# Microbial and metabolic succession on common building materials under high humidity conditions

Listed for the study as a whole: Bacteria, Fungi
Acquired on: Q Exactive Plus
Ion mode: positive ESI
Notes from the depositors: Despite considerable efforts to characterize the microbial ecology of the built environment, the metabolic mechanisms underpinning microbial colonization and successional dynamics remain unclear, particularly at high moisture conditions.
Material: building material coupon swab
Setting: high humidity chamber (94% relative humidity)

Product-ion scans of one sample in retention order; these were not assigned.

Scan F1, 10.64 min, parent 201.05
64.9471/1087
80.0509/1561
89.9795/1058
100.0576/1070
104.0588/990
108.0463/10000
113.8766/1320
175.0340/2671
184.0757/1599

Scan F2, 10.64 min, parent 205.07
57.0715/2159
65.0402/303
72.8804/238
111.0462/200
113.8761/220
117.0719/1004
121.0303/1661
121.0412/234
145.0666/820
149.0253/10000
150.0287/878

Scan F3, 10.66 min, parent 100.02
55.0559/9493
55.0581/1200
56.9663/6337
58.0667/1740
59.0507/1862
74.1054/1210
80.9212/1301
81.0715/1611
83.0873/10000
93.0591/2004

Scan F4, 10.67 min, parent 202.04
69.0712/1554
72.8768/1284
104.0390/1550
108.0462/9368
113.8718/1444
175.0342/10000

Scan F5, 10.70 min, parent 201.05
80.0516/1093
81.0717/1008
88.0772/1005
89.9770/738
108.0463/10000
116.9653/819
175.0351/3044

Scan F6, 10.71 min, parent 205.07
56.9664/218
57.0714/2281
65.0402/465
87.0461/227
89.9759/321
121.0304/1320
149.0253/10000
150.0290/514

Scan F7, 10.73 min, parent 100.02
55.0559/10000
56.9663/5085
58.0667/1013
59.0507/1912
59.0620/1652
79.0558/807
81.0716/1077
83.0510/1202
83.0874/8016
93.0594/1567

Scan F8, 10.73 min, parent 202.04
80.0509/1615
89.0822/891
89.9764/1466
108.0459/9324
113.8741/1493
131.0623/1163
162.9337/1289
175.0343/10000

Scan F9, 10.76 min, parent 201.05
57.0712/798
67.0559/512
69.0715/496
76.9316/410
80.0509/2020
81.0715/747
88.0772/1033
89.9714/419
93.0590/481
102.0931/669
108.0462/10000
114.1276/504
114.9499/508
131.0620/562
137.9661/684
175.0343/3884

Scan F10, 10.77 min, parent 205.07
52.9770/274
55.9976/288
57.0713/1654
65.0400/486
108.8994/416
121.0303/1530
149.0252/10000

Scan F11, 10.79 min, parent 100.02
53.0400/507
55.0191/442
55.0558/10000
56.9664/5439
58.0301/950
58.0667/612
59.0506/2284
59.0618/2612
69.0349/439
79.0557/860
81.0587/514
81.0714/2210
82.9105/414
83.0506/1929
83.0872/9901
89.0591/452
89.9743/624
93.0592/3396

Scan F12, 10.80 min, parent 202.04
72.8798/2360
108.0459/5132
113.8734/3026
120.1092/2069
163.8480/2319
163.8618/2627
172.8787/2581
173.0499/2518
175.0345/10000

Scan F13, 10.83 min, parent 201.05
57.0713/912
67.0557/2639
69.0713/602
71.0875/451
72.8782/493
80.0511/1021
81.0713/2314
88.0773/2944
95.0871/2520
108.0461/10000
113.8783/511
137.9661/878
147.1192/655
149.0678/559
159.9469/617
175.0350/3669

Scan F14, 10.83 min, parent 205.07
57.0714/2710
65.0403/658
72.8798/567
97.9544/604
121.0306/1143
149.0252/10000

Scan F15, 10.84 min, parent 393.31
107.0259/562
121.0306/821
134.0618/1815
135.0827/272
149.0255/910
150.0286/269
154.0422/919
172.0417/614
198.0209/324
200.0367/2125
202.0530/563
209.1204/237
213.0326/251
216.0317/1029
227.0476/3774
228.0509/778
230.0477/834
255.0426/10000
256.0462/1935
298.0647/643
374.0803/7144
375.0827/2279

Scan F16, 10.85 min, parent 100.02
53.0400/575
55.0194/561
55.0558/9541
56.0511/421
56.9664/5399
58.0305/459
58.0667/506
59.0506/2491
59.0617/3123
69.0352/557
71.0508/583
79.0560/819
81.0587/614
81.0716/2897
83.0507/2083
83.0872/10000
89.9750/660
93.0589/3404

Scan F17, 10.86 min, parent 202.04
69.0311/723
72.8798/839
81.0711/1066
87.0549/897
108.0462/5280
113.0497/889
115.1076/874
116.9755/970
118.9059/788
175.0347/10000
196.7783/1048

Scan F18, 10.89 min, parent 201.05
57.0714/1636
69.0716/1720
80.0519/1527
80.9743/1417
81.0716/1716
88.0775/1818
89.9782/1446
95.0870/2416
104.0256/1347
108.0463/10000
140.9445/1276
175.0356/2604

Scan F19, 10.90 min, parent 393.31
107.0259/484
121.0305/769
134.0620/1451
135.0825/441
137.0618/278
149.0256/753
150.0285/488
154.0422/774
172.0416/765
198.0213/624
200.0367/1910
202.0525/638
213.0320/490
216.0320/989
227.0476/3572
228.0515/724
230.0469/909
255.0426/10000
256.0467/1753
298.0641/616
374.0802/6675
375.0835/1599

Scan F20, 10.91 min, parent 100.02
53.0402/496
55.0559/10000
56.9665/5591
58.0303/868
58.0665/962
59.0506/3668
59.0619/3285
61.0789/547
69.0350/636
71.0506/806
73.0299/1073
81.0590/1002
81.0715/2962
83.0509/1556
83.0872/9427
93.0589/5186

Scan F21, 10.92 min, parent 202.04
55.0554/791
58.0187/635
67.0555/1144
77.1048/641
79.0555/771
80.0511/811
89.9758/1290
96.9393/668
101.9512/747
108.0462/7180
111.0095/752
116.9651/736
133.0513/760
175.0346/10000

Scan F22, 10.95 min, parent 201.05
53.0484/1460
60.0117/1349
88.0773/2487
89.0806/1682
89.9792/1818
92.9735/1698
108.0464/10000
175.0350/3230

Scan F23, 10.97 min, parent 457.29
59.0507/333
67.0558/378
81.0715/1205
85.0298/374
93.0719/418
105.0716/359
107.0874/574
109.1029/438
119.0874/429
121.1030/477
123.1186/402
135.1186/418
139.0409/10000
175.1495/354
259.2460/1854
285.2464/489
286.1837/568
300.1732/326
378.8808/316
397.2743/422
449.1753/381
457.2918/450

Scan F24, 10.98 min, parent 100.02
55.0557/7579
56.9664/6094
59.0506/2167
59.0619/1939
72.8812/1866
83.0873/10000
93.0589/1994

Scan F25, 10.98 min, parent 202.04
65.9774/938
75.9116/862
80.0511/1045
81.0716/1018
104.0883/1276
108.0463/10000
113.9662/1207
157.0511/1677
175.0345/8706
176.0388/1077

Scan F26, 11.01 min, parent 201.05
55.0557/436
57.0713/1685
60.0459/584
67.0558/884
69.0713/691
74.0616/497
80.0510/715
81.0713/965
85.0664/424
88.0771/2403
89.9741/405
95.0870/1716
102.0929/757
108.0462/10000
111.9551/438
113.8742/489
114.9498/570
116.1085/650
137.9660/752
156.0835/461
159.9475/665
175.0347/4578

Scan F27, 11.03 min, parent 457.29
67.0558/493
81.0714/338
85.0302/388
91.0558/515
93.0717/307
95.0873/1001
107.0872/485
109.1030/589
119.0877/407
123.0817/322
127.0406/334
133.1028/279
135.1190/312
139.0407/10000
147.1192/302
202.0901/298
207.1052/331
259.2444/1815
285.2464/290
286.1837/1393
316.9084/282
397.2767/491

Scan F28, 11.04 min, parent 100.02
55.0197/413
55.0558/10000
56.9662/3151
58.0302/941
58.0666/1924
59.0506/3101
59.0619/3731
69.0351/970
80.9432/533
81.0589/625
81.0715/2364
83.0509/1863
83.0872/9343
93.0589/3019

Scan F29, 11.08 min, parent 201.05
67.0116/1203
72.8805/1591
81.0451/1312
88.0775/2769
108.0461/10000
113.8785/1514
175.0352/9639

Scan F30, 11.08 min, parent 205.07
57.0713/1945
72.8799/385
89.9743/391
96.9409/346
113.8719/448
121.0303/1537
149.0253/10000
201.2052/422
